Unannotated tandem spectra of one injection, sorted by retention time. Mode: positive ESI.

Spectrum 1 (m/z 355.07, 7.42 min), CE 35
mass | 267.07 | 284.89 | 336.17 | 337.12
I | 9999 | 1340 | 401 | 1070

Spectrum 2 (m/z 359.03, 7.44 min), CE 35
mass | 270.23 | 315.04 | 322.89 | 324.10 | 326.88 | 340.37 | 341.03 | 342.12 | 358.74
I | 479 | 403 | 733 | 411 | 606 | 2788 | 9999 | 571 | 502

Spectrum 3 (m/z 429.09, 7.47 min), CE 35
mass | 334.79 | 341.02 | 342.68 | 349.04 | 358.71 | 385.08 | 410.12 | 410.86 | 411.88 | 428.84
I | 704 | 9999 | 621 | 1203 | 681 | 659 | 964 | 6640 | 1448 | 969

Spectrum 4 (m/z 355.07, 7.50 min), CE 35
mass | 266.99 | 285.02 | 336.84 | 337.86
I | 9999 | 977 | 2519 | 561

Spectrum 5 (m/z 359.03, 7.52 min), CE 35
mass | 260.98 | 278.86 | 314.68 | 327.03 | 340.86 | 341.73 | 358.76
I | 862 | 810 | 585 | 435 | 9999 | 677 | 634

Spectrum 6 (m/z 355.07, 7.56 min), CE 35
mass | 267.03 | 274.89 | 284.97 | 336.91 | 339.07
I | 9999 | 523 | 1371 | 2145 | 530

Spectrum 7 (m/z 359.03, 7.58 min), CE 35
mass | 261.18 | 264.91 | 270.06 | 270.98 | 278.80 | 314.95 | 326.97 | 340.39 | 341.04 | 342.02
I | 555 | 600 | 505 | 676 | 1809 | 1057 | 1086 | 1445 | 9999 | 714

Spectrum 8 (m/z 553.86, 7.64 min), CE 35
mass | 416.97 | 422.67 | 438.99 | 440.01 | 459.02 | 459.93 | 534.81 | 535.79 | 536.85 | 553.67
I | 2372 | 1059 | 2536 | 1728 | 2602 | 3569 | 5405 | 9999 | 3794 | 1990

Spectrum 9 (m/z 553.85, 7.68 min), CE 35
mass | 438.98 | 439.72 | 456.79 | 458.95 | 459.89 | 509.24 | 510.19 | 534.98 | 535.82 | 536.83
I | 1539 | 1592 | 921 | 2529 | 3217 | 1047 | 1061 | 6240 | 9999 | 3081

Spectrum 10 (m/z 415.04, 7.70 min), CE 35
mass | 300.91 | 316.78 | 320.97 | 326.98 | 344.96 | 370.95 | 396.89 | 397.87 | 398.99 | 415.02
I | 1699 | 444 | 1175 | 9999 | 492 | 696 | 3484 | 637 | 417 | 491

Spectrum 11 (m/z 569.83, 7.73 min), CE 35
mass | 433.89 | 455.08 | 455.92 | 474.98 | 475.85 | 525.96 | 551.29 | 552.03 | 553.01 | 569.93
I | 2917 | 3335 | 3916 | 3186 | 4235 | 2303 | 9999 | 8310 | 2424 | 2037

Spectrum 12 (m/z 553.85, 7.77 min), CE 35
mass | 158.80 | 439.14 | 440.00 | 458.93 | 459.88 | 509.07 | 518.71 | 534.72 | 535.87 | 536.55
I | 3459 | 1212 | 2015 | 2632 | 1814 | 1295 | 1741 | 6039 | 9999 | 1211

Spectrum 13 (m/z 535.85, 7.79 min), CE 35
mass | 400.10 | 421.42 | 422.03 | 439.74 | 440.97 | 441.90 | 491.86 | 517.10 | 517.83 | 518.97
I | 1061 | 3469 | 9999 | 4533 | 1398 | 1032 | 1561 | 2895 | 4646 | 5507

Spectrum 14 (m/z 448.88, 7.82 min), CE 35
mass | 280.98 | 313.00 | 335.13 | 355.00 | 405.05 | 408.03 | 430.09 | 431.02 | 432.04 | 448.85
I | 2993 | 1986 | 2291 | 3530 | 1608 | 1806 | 3444 | 9999 | 1482 | 1492

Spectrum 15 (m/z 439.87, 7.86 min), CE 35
mass | 158.89 | 345.06 | 420.89 | 421.87 | 439.86
I | 627 | 870 | 2315 | 9999 | 1341

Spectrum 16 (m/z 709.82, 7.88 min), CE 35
mass | 573.14 | 573.95 | 594.40 | 595.80 | 612.78 | 613.89 | 615.05 | 615.95 | 691.17 | 692.00
I | 3515 | 3059 | 2766 | 9999 | 2395 | 2093 | 2517 | 3249 | 7231 | 3152

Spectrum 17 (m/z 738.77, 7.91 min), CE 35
mass | 602.07 | 603.08 | 623.67 | 624.47 | 625.17 | 643.89 | 644.91 | 697.87 | 720.03 | 720.83
I | 6093 | 6845 | 3955 | 4170 | 4296 | 2722 | 6562 | 2724 | 9999 | 6699

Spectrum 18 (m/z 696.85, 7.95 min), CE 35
mass | 560.24 | 561.01 | 582.17 | 582.92 | 600.47 | 678.74 | 679.66
I | 1328 | 9999 | 769 | 1432 | 403 | 1219 | 451

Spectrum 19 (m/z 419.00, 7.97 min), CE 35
mass | 304.94 | 324.87 | 331.09 | 374.67 | 400.39 | 401.04 | 401.87 | 403.06
I | 1990 | 2326 | 436 | 495 | 2778 | 9999 | 427 | 3147

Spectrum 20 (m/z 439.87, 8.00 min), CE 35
mass | 159.00 | 305.01 | 327.05 | 346.71 | 368.15 | 384.24 | 395.12 | 421.89 | 422.82 | 423.86
I | 6537 | 604 | 1590 | 2527 | 1136 | 762 | 637 | 9999 | 9691 | 6259

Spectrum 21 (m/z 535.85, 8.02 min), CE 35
mass | 398.95 | 421.89 | 439.69 | 440.89 | 441.86 | 491.21 | 516.88 | 517.86 | 519.04
I | 465 | 9999 | 3235 | 640 | 559 | 456 | 1683 | 2057 | 2326

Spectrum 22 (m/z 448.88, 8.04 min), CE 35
mass | 280.97 | 313.09 | 334.78 | 353.98 | 354.92 | 405.03 | 428.95 | 430.03 | 430.88 | 448.86
I | 4326 | 3764 | 4301 | 1349 | 4060 | 2158 | 1876 | 3735 | 9999 | 1396

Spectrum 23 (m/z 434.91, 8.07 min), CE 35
mass | 299.04 | 302.88 | 320.12 | 321.18 | 340.83 | 358.89 | 404.09 | 415.84 | 416.89 | 417.94
I | 533 | 593 | 1037 | 1535 | 7421 | 862 | 626 | 3274 | 9999 | 1215

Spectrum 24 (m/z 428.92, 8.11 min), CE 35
mass | 158.96 | 294.94 | 316.88 | 336.88 | 340.90 | 342.11 | 343.08 | 412.16 | 413.01 | 413.87
I | 9999 | 2164 | 1041 | 5424 | 1145 | 2727 | 1544 | 1247 | 2226 | 588

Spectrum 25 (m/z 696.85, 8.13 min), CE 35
mass | 559.88 | 560.81 | 581.84 | 582.91 | 602.98 | 678.67
I | 968 | 9999 | 587 | 1245 | 431 | 1708

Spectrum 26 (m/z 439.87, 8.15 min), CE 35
mass | 158.97 | 325.44 | 326.30 | 345.05 | 394.89 | 397.80 | 398.81 | 421.40 | 422.09 | 439.78
I | 712 | 731 | 626 | 852 | 619 | 617 | 590 | 6244 | 9999 | 3498

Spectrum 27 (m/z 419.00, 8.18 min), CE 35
mass | 304.94 | 324.85 | 330.19 | 374.99 | 401.03 | 401.91 | 403.03
I | 1532 | 2008 | 554 | 560 | 9999 | 582 | 3049

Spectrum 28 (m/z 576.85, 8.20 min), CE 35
mass | 440.90 | 461.68 | 462.95 | 480.16 | 483.08 | 513.21 | 532.08 | 558.04 | 558.97 | 576.96
I | 3686 | 1882 | 4941 | 2932 | 2232 | 1565 | 1957 | 8549 | 9999 | 1700

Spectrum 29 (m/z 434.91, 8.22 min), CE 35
mass | 320.73 | 321.42 | 340.78 | 362.94 | 391.16 | 393.92 | 415.98 | 416.81 | 417.87 | 434.83
I | 2489 | 682 | 5087 | 668 | 640 | 740 | 3933 | 9999 | 765 | 1351

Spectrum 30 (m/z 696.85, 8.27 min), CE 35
mass | 560.82 | 582.06 | 583.01 | 602.62 | 678.55 | 679.62
I | 9999 | 622 | 878 | 644 | 1073 | 446

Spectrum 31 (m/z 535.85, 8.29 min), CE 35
mass | 398.74 | 421.17 | 422.00 | 439.74 | 440.94 | 516.31 | 517.07 | 517.95 | 518.98 | 520.06
I | 616 | 954 | 9999 | 5502 | 638 | 815 | 2019 | 3108 | 1543 | 839

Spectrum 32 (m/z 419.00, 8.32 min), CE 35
mass | 304.85 | 324.98 | 400.98 | 402.96
I | 1769 | 2182 | 9999 | 2915

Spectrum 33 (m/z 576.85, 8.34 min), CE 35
mass | 441.12 | 462.63 | 463.24 | 482.02 | 482.96 | 514.29 | 517.44 | 557.91 | 558.96 | 559.88
I | 3137 | 3288 | 1450 | 2248 | 3086 | 1512 | 1293 | 3051 | 9999 | 1233

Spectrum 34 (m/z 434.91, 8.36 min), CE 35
mass | 299.06 | 319.98 | 320.89 | 341.03 | 358.87 | 389.04 | 405.13 | 416.07 | 416.92 | 434.69
I | 1701 | 615 | 1446 | 6987 | 1889 | 623 | 762 | 4477 | 9999 | 1659

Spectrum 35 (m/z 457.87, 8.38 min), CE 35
mass | 159.01 | 321.09 | 343.01 | 344.10 | 362.95 | 364.00 | 413.95 | 439.00 | 439.81 | 440.60
I | 9154 | 1362 | 2688 | 2019 | 1881 | 2038 | 2168 | 2776 | 9999 | 2717

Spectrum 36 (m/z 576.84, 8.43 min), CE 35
mass | 440.49 | 441.19 | 462.93 | 471.91 | 482.05 | 482.85 | 557.81 | 558.86 | 559.80 | 576.85
I | 2546 | 986 | 2983 | 906 | 2807 | 1744 | 3933 | 9999 | 3540 | 1251

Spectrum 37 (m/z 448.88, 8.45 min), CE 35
mass | 280.93 | 334.09 | 354.85 | 404.18 | 407.34 | 416.98 | 430.12 | 430.84 | 431.97 | 449.18
I | 5019 | 1514 | 2291 | 1849 | 1466 | 1828 | 1656 | 9999 | 2084 | 1411

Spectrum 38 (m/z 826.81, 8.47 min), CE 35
mass | 553.64 | 560.79 | 689.77 | 690.88 | 711.86 | 712.81 | 714.79 | 732.04 | 732.89 | 808.03
I | 1063 | 774 | 4069 | 9999 | 3340 | 3833 | 721 | 1014 | 2163 | 842

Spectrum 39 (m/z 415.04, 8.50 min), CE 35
mass | 300.85 | 326.94 | 344.49 | 396.87 | 397.97 | 399.19
I | 1054 | 9999 | 1236 | 4001 | 622 | 458

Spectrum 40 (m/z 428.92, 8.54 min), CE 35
mass | 159.00 | 294.86 | 317.02 | 334.76 | 337.01 | 340.97 | 342.00 | 343.00 | 412.12 | 412.94
I | 9999 | 1813 | 1618 | 694 | 4758 | 1059 | 2234 | 1489 | 1543 | 2536

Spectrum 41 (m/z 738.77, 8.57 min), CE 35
mass | 601.98 | 602.88 | 623.91 | 624.70 | 644.03 | 644.94 | 662.90 | 691.79 | 720.05 | 720.79
I | 5375 | 8500 | 4863 | 9633 | 2912 | 3984 | 2641 | 2458 | 9999 | 9179

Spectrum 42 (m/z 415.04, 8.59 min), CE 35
mass | 300.87 | 321.12 | 326.07 | 326.99 | 344.49 | 396.86 | 398.06 | 399.12 | 414.77
I | 516 | 518 | 418 | 9999 | 881 | 3425 | 834 | 579 | 654

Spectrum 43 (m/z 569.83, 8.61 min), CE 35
mass | 334.85 | 433.01 | 454.28 | 455.16 | 455.94 | 476.00 | 551.03 | 551.84 | 552.78 | 569.88
I | 751 | 1963 | 1150 | 2614 | 2561 | 1848 | 4858 | 9999 | 793 | 3176

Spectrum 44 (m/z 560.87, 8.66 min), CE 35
mass | 423.92 | 424.97 | 445.90 | 447.05 | 465.93 | 466.81 | 517.06 | 541.89 | 542.94 | 560.55
I | 1656 | 3635 | 2190 | 6357 | 1578 | 8100 | 2012 | 4052 | 9999 | 1341

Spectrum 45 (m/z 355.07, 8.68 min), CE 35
mass | 266.97 | 284.92 | 336.88
I | 9999 | 1539 | 1045

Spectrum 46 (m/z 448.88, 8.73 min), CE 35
mass | 158.96 | 281.01 | 313.01 | 334.89 | 404.78 | 430.16 | 430.93 | 431.70 | 432.45 | 448.76
I | 3322 | 2386 | 3759 | 7919 | 3549 | 5947 | 9999 | 2558 | 2295 | 3684

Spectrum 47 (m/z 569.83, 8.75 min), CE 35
mass | 432.80 | 454.98 | 455.95 | 474.74 | 476.03 | 533.44 | 550.60 | 551.23 | 551.96 | 569.63
I | 2590 | 2519 | 1753 | 1190 | 2450 | 1216 | 1676 | 6342 | 9999 | 4016

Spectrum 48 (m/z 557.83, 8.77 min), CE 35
mass | 420.90 | 421.77 | 439.89 | 443.96 | 462.99 | 463.87 | 537.97 | 538.99 | 539.74 | 540.86
I | 2654 | 9999 | 3037 | 5000 | 2071 | 2257 | 1130 | 3034 | 7270 | 1501

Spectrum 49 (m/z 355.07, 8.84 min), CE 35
mass | 266.99 | 284.91 | 336.94
I | 9999 | 1138 | 961

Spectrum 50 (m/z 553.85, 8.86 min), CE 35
mass | 158.95 | 438.88 | 439.89 | 459.71 | 511.62 | 513.00 | 517.24 | 535.03 | 535.94 | 553.55
I | 2357 | 3928 | 2529 | 4062 | 1816 | 1620 | 2102 | 8632 | 9999 | 2759

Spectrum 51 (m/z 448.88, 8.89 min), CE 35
mass | 280.80 | 309.24 | 334.36 | 335.02 | 354.34 | 355.08 | 404.83 | 430.12 | 431.01 | 432.03
I | 4597 | 1797 | 1348 | 2485 | 1627 | 4148 | 3022 | 4069 | 9999 | 1628

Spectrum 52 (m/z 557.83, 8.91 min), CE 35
mass | 421.07 | 421.95 | 439.58 | 442.83 | 443.89 | 460.65 | 462.80 | 538.97 | 539.92 | 557.60
I | 5693 | 8178 | 3938 | 1863 | 4560 | 1529 | 1471 | 4113 | 9999 | 1793

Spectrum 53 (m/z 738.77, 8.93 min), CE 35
mass | 601.29 | 602.06 | 603.03 | 624.21 | 624.88 | 644.56 | 694.10 | 708.41 | 720.55 | 730.05
I | 2785 | 6010 | 2978 | 3652 | 9999 | 4174 | 1878 | 1725 | 4748 | 1754

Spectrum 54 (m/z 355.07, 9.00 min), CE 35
mass | 267.07 | 284.83 | 336.92 | 339.03
I | 9999 | 1280 | 839 | 437

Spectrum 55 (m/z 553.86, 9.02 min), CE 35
mass | 159.01 | 438.97 | 439.88 | 458.67 | 459.91 | 464.48 | 465.16 | 535.18 | 535.94 | 553.69
I | 3005 | 1864 | 1423 | 3889 | 7348 | 1734 | 1449 | 8559 | 9999 | 5571

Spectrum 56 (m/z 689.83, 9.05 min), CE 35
mass | 554.21 | 554.95 | 559.78 | 575.94 | 576.59 | 589.37 | 596.80 | 646.84 | 671.87 | 672.92
I | 1798 | 2417 | 1810 | 3681 | 2593 | 1953 | 9999 | 2037 | 3469 | 7060

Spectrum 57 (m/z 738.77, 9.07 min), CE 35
mass | 601.94 | 603.00 | 623.86 | 624.81 | 627.86 | 644.57 | 661.92 | 720.15 | 720.97 | 738.89
I | 1933 | 4748 | 4050 | 6474 | 1435 | 4004 | 2071 | 9999 | 7309 | 1328

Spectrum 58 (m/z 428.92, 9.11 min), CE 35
mass | 158.96 | 294.94 | 316.92 | 336.36 | 336.99 | 341.08 | 342.10 | 343.06 | 412.71
I | 9999 | 2351 | 1763 | 908 | 4060 | 1120 | 2291 | 1034 | 3147

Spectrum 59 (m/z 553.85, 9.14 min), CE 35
mass | 158.93 | 418.02 | 438.93 | 440.02 | 443.28 | 459.23 | 494.57 | 509.14 | 534.87 | 535.86
I | 2225 | 2225 | 1661 | 1402 | 1145 | 1433 | 754 | 1070 | 3454 | 9999

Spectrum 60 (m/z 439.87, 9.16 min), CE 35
mass | 158.90 | 305.08 | 326.00 | 327.07 | 346.98 | 396.11 | 421.99 | 422.89 | 423.99 | 439.79
I | 8212 | 1274 | 979 | 1499 | 2602 | 1222 | 9999 | 6464 | 5908 | 2114

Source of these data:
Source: Homo sapiens
Instrument: Thermo LTQ XL
Fraction: gel slice 5
Treatment: exercise on treadmill
Material: sweat
Method: gel loaded with 175ug_Peptide
This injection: chromatography: Reversed phase; Easy-Spray PepMap 50µm x 150µm, 100Å, 2µm
Title: The in-gel proteomic characterization of exercise-induced sweat - (part III)
